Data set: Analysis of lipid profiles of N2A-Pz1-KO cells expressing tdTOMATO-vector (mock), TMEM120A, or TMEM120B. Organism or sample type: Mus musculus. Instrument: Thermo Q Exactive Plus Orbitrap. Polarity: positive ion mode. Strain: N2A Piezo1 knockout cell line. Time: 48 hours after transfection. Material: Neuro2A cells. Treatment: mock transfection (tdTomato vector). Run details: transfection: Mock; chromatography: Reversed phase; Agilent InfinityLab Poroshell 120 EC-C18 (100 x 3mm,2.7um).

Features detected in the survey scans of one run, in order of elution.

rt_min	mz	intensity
15.23	727.565	8.7e4
15.23	593.634	2.2e5
15.23	1004.788	8.6e4
15.23	572.524	8.3e4
15.23	708.649	7.5e4
15.23	772.585	7.3e4
15.24	825.700	1.8e5
15.24	615.611	9.9e4
15.24	722.608	8.5e4
15.24	800.696	7.5e4
15.25	640.623	1.6e5
15.25	844.753	1.3e5
15.25	730.692	1.1e5
15.26	744.592	5.5e5
15.26	370.201	4.1e5
15.26	922.724	3.2e5
15.26	641.607	1.9e5
15.26	683.637	8.8e4
15.27	756.655	2.7e5
15.27	588.607	2.6e5
15.27	702.638	2.0e5
15.27	756.707	1.1e5
15.27	948.740	9.9e4
15.27	646.576	9.1e4
15.27	636.665	8.3e4
15.28	635.597	3.0e5
15.28	815.716	9.9e4
15.28	432.885	8.0e4
15.29	663.589	2.6e5
15.29	686.665	2.6e5
15.29	661.595	1.0e5
15.29	740.712	1.0e5
15.29	743.731	9.5e4
15.29	850.712	9.3e4
15.29	759.605	8.1e4
15.29	678.639	7.4e4
15.30	583.508	3.2e5
15.30	703.642	1.2e5
15.30	969.835	9.8e4
15.30	416.373	7.5e4
15.30	949.743	8.0e4
15.30	488.395	7.2e4
15.31	923.727	2.0e5
15.31	660.592	1.9e5
15.31	685.653	1.8e5
15.31	742.728	1.5e5
15.31	716.654	1.0e5
15.31	754.727	8.9e4
15.32	632.560	6.2e5
15.32	728.712	2.3e5
15.32	814.712	2.3e5
15.32	675.589	2.1e5
15.32	841.732	1.1e5
15.32	637.516	1.1e5
15.32	553.519	9.3e4
15.33	369.336	1.9e5
15.33	579.582	9.9e4
15.33	698.701	9.2e4
15.33	522.560	8.6e4
15.33	758.686	8.1e4
15.34	633.579	5.1e5
15.34	570.545	3.6e5
15.34	701.605	2.7e5
15.34	866.780	8.8e4
15.35	684.613	3.9e5
15.35	840.728	2.0e5
15.35	866.744	7.7e4
15.36	633.564	2.8e5
15.36	619.602	2.2e5
15.36	952.772	1.6e5
15.36	676.592	9.6e4
15.36	1061.056	8.1e4
15.36	566.623	7.4e4
15.37	684.649	3.7e5
15.37	698.654	2.7e5
15.37	634.582	2.4e5
15.37	571.549	1.4e5
15.37	367.335	1.1e5
15.37	727.620	1.0e5
15.38	596.561	3.0e5
15.38	659.594	2.6e5
15.38	702.608	1.3e5
15.38	953.776	1.0e5
15.38	383.399	7.2e4
15.39	772.702	2.9e5
15.40	860.747	4.0e5
15.40	910.806	9.8e4
15.40	944.739	7.6e4
15.41	693.759	2.9e5
15.41	593.642	2.8e5
15.41	679.743	1.8e5
15.41	914.756	1.6e5
15.41	597.564	1.2e5
15.42	773.705	1.5e5
15.42	724.717	1.2e5
15.42	681.658	1.1e5
15.42	710.629	9.8e4
15.42	798.717	1.4e5
15.42	728.654	7.4e4
15.42	940.772	7.3e4
15.43	826.712	4.2e5
15.43	694.763	1.3e5
15.44	592.639	6.7e5
15.44	680.654	2.5e5
15.44	922.806	1.2e5
15.44	409.237	1.0e5
15.44	748.680	8.5e4
15.45	853.731	3.1e5
15.45	716.670	1.8e5
15.45	710.665	1.6e5
15.45	622.576	1.3e5
15.45	644.561	1.1e5
15.46	590.623	2.1e5
15.46	886.761	2.0e5
15.46	936.822	9.7e4
15.47	642.639	1.3e5
15.47	724.646	7.2e4
15.48	711.668	8.1e4
15.49	852.728	5.7e5
15.49	894.811	9.3e4
15.49	668.654	8.4e4
15.49	868.795	1.5e5
15.49	591.626	9.8e4
15.50	696.613	3.7e5
15.50	878.743	2.8e5
15.50	842.744	1.2e5
15.50	758.722	8.6e4
15.50	923.809	7.7e4
15.51	903.760	5.0e5
15.51	784.702	2.9e5
15.52	726.697	1.8e5
15.52	713.648	1.6e5
15.53	681.639	7.9e4
15.53	701.674	7.5e4
15.54	955.791	5.7e5
15.54	664.631	1.7e5
15.54	950.754	1.6e5
15.54	425.398	1.5e5
15.54	810.717	1.5e5
15.54	479.482	7.5e4
15.54	496.508	7.3e4
15.55	930.781	3.8e5
15.55	752.713	1.5e5
15.55	712.644	3.2e5
15.55	868.760	1.0e5
15.55	669.638	7.6e4
15.56	522.524	1.6e5
15.56	756.743	1.1e5
15.56	768.743	9.3e4
15.56	811.721	8.7e4
15.56	397.367	8.6e4
15.57	703.620	4.4e5
15.57	663.628	3.4e5
15.57	729.636	3.0e5
15.57	738.660	2.5e5
15.57	842.708	1.8e5
15.57	904.762	1.7e5
15.57	691.620	1.5e5
15.57	383.330	1.3e5
15.57	735.628	8.7e4
15.57	752.748	7.5e4
15.58	687.668	4.8e5
15.58	621.617	3.8e5
15.58	714.696	9.3e4
15.59	665.644	3.7e5
15.59	661.610	3.1e5
15.59	690.646	8.5e4
15.60	771.646	4.0e5
15.60	980.803	1.7e5
15.60	822.711	1.6e5
15.60	972.770	1.2e5
15.60	912.815	7.9e4
15.61	750.696	4.2e5
15.61	651.712	7.9e4
15.62	550.592	1.9e5
15.62	662.613	1.4e5
15.62	687.625	1.3e5
15.62	647.633	9.9e4
15.62	976.770	9.4e4
15.62	765.605	8.1e4
15.62	691.585	2.0e5
15.62	772.650	1.8e5
15.62	548.539	1.2e5
15.62	412.451	1.0e5
15.63	973.773	8.6e4
15.64	598.576	5.8e5
15.64	815.663	3.4e5
15.64	800.733	2.8e5
15.64	764.602	1.6e5
15.64	554.550	1.4e5
15.64	581.550	1.2e5
15.64	620.670	8.0e4
15.65	882.733	6.3e5
15.65	764.675	1.5e5
15.65	826.748	1.2e5
15.65	551.595	7.6e4
15.65	608.670	7.4e4
15.66	683.673	3.9e5
15.66	868.719	1.3e5
15.66	625.595	9.2e4
15.67	896.748	4.8e5
15.67	564.988	1.4e5
15.67	826.670	1.1e5
15.67	942.788	1.0e5
15.68	712.680	1.6e5
15.68	708.686	9.3e4
15.68	828.649	4.4e5
15.68	690.581	4.1e5
15.68	624.592	1.9e5
15.69	854.743	2.8e5
15.70	880.759	4.2e5
15.70	752.676	1.1e5
15.70	827.751	8.1e4
15.71	520.508	9.7e4
15.71	510.524	8.9e4
15.72	536.540	1.2e5
15.72	980.754	9.7e4
15.72	738.696	9.3e4
15.73	426.466	1.2e5
15.73	790.691	8.7e4
15.73	950.837	7.4e4
15.74	738.618	1.1e5
15.74	896.826	1.5e5
15.76	812.732	4.8e5
15.76	762.586	1.3e5
15.76	914.793	9.0e4
15.77	542.550	1.6e5
15.77	931.791	1.5e5
15.77	978.785	1.4e5
15.77	906.775	1.0e5
15.77	754.728	8.5e4
15.78	745.631	7.5e4
15.79	566.912	2.4e5
15.79	1004.801	1.2e5
15.79	922.842	1.0e5
15.80	905.814	1.0e5
15.80	810.754	8.1e4
15.81	778.691	1.3e5
15.81	568.566	8.3e4
15.81	1000.801	7.2e4
15.81	838.748	3.5e5
15.81	731.652	2.5e5
15.81	854.779	1.1e5
15.81	979.789	8.4e4
15.82	879.789	2.1e5
15.82	524.540	1.4e5
15.82	908.826	9.4e4
15.82	453.430	8.1e4
15.82	876.776	7.5e4
15.83	666.581	2.3e5
15.83	828.764	1.8e5
15.83	691.659	1.5e5
15.83	649.648	1.5e5
15.83	507.513	9.1e4
15.83	824.769	8.3e4
15.84	870.738	3.7e5
15.84	757.667	1.3e5
15.84	693.675	1.1e5
15.85	667.659	4.4e5
15.85	732.655	1.4e5
15.86	1055.588	2.0e5
15.86	692.597	1.8e5
15.86	689.641	1.7e5
15.86	778.727	1.5e5
15.86	836.769	8.1e4
15.87	1008.835	1.9e5
15.87	804.706	7.9e4
15.87	550.555	5.1e5
15.87	533.529	1.2e5
15.88	684.686	5.8e5
15.90	754.691	1.9e5
15.90	711.705	1.2e5
15.90	798.677	1.1e5
15.90	850.785	8.3e4
15.91	792.707	6.1e5
15.92	561.521	6.5e5
15.92	584.597	3.1e5
15.92	576.571	1.0e5
15.92	578.623	9.3e4
15.93	710.701	2.6e5
15.93	1155.582	7.6e4
15.93	686.692	7.2e4
15.94	1009.838	1.4e5
15.94	828.728	7.3e4
15.94	650.717	8.1e4
15.94	574.576	7.8e4
15.95	610.613	1.3e5
15.95	922.770	9.6e4
15.96	562.524	2.6e5
15.97	626.608	2.9e5
15.97	587.537	2.2e5
15.97	565.555	1.7e5
15.98	780.707	3.2e5
15.98	896.790	2.9e5
15.99	818.722	2.6e5
16.00	608.597	4.2e5
16.00	856.795	2.8e5
16.00	882.811	2.4e5
16.00	908.791	1.1e5
16.02	712.587	8.9e4
16.02	924.857	8.4e4
16.03	840.764	3.3e5
16.03	564.571	1.5e5
16.03	538.555	9.6e4
16.06	806.722	2.7e5
16.06	986.842	1.7e5
16.07	773.662	2.5e5
16.07	852.801	1.7e5
16.07	1032.833	1.1e5
16.07	839.788	1.1e5
16.07	1006.817	1.0e5
16.07	883.726	7.7e4
16.08	570.581	4.5e5
16.08	885.672	1.8e5
16.08	863.690	1.2e5
16.09	866.780	2.0e5
16.09	755.731	1.4e5
16.09	588.592	7.2e4
16.10	985.838	5.1e5
16.10	898.770	5.0e5
16.10	695.690	1.1e5
16.10	1033.836	9.1e4
16.10	1037.869	7.7e4
16.10	833.741	7.4e4
16.11	800.681	2.1e5
16.11	838.785	1.7e5
16.11	908.748	1.3e5
16.11	864.694	8.8e4
16.11	785.699	7.5e4
16.12	780.743	4.6e5
16.12	864.800	2.1e5
16.12	878.816	1.7e5
16.12	844.738	1.3e5
16.12	716.619	8.2e4
16.13	754.728	2.5e5
16.13	799.677	3.8e5
16.13	1036.866	1.1e5
16.13	894.753	9.7e4
16.14	695.616	3.5e5
16.14	924.785	3.3e5
16.14	806.758	1.7e5
16.14	865.804	1.4e5
16.14	762.603	1.3e5
16.14	596.597	1.2e5
16.14	1055.899	9.8e4
16.14	764.691	9.7e4
16.14	693.542	7.4e4
16.14	713.720	7.2e4
16.15	454.498	2.3e5
16.15	552.571	1.6e5
16.15	832.738	1.3e5
16.17	694.612	6.6e5
16.17	950.799	1.9e5
16.17	778.706	8.7e4
16.18	712.717	1.5e5
16.18	870.754	1.5e5
16.18	890.816	1.2e5
16.19	904.832	1.0e5
16.19	535.544	9.0e4
16.19	766.634	7.5e4
16.19	578.587	2.9e5
16.20	738.602	6.5e5
16.20	409.382	2.3e5
16.22	782.722	3.8e5
16.22	726.696	3.4e5
16.22	856.759	3.3e5
16.22	825.693	2.2e5
16.22	891.819	8.3e4
16.22	886.834	7.5e4
16.22	743.557	7.4e4
16.23	714.602	6.7e5
16.23	822.747	3.2e5
16.23	896.769	2.0e5
16.23	682.649	1.4e5
16.23	889.782	1.1e5
16.23	709.668	8.5e4
16.23	410.386	8.1e4
16.24	884.826	4.1e5
16.24	606.654	1.8e5
16.25	604.602	7.9e4
16.25	847.757	4.7e5
16.25	897.772	1.3e5
16.25	851.709	8.6e4
16.26	752.712	3.1e5
16.26	885.830	2.3e5
16.26	708.664	1.1e5
16.26	915.797	8.0e4
16.26	683.652	7.4e4
16.26	707.774	7.3e4
16.27	808.738	5.7e5
16.27	936.822	8.1e4
16.28	702.602	1.8e5
16.28	882.775	1.1e5
16.29	612.629	4.7e5
16.29	615.567	1.4e5
16.29	566.587	9.7e4
16.30	910.842	3.4e5
16.30	690.603	1.2e5
16.30	638.644	8.3e4
16.31	768.664	5.4e5
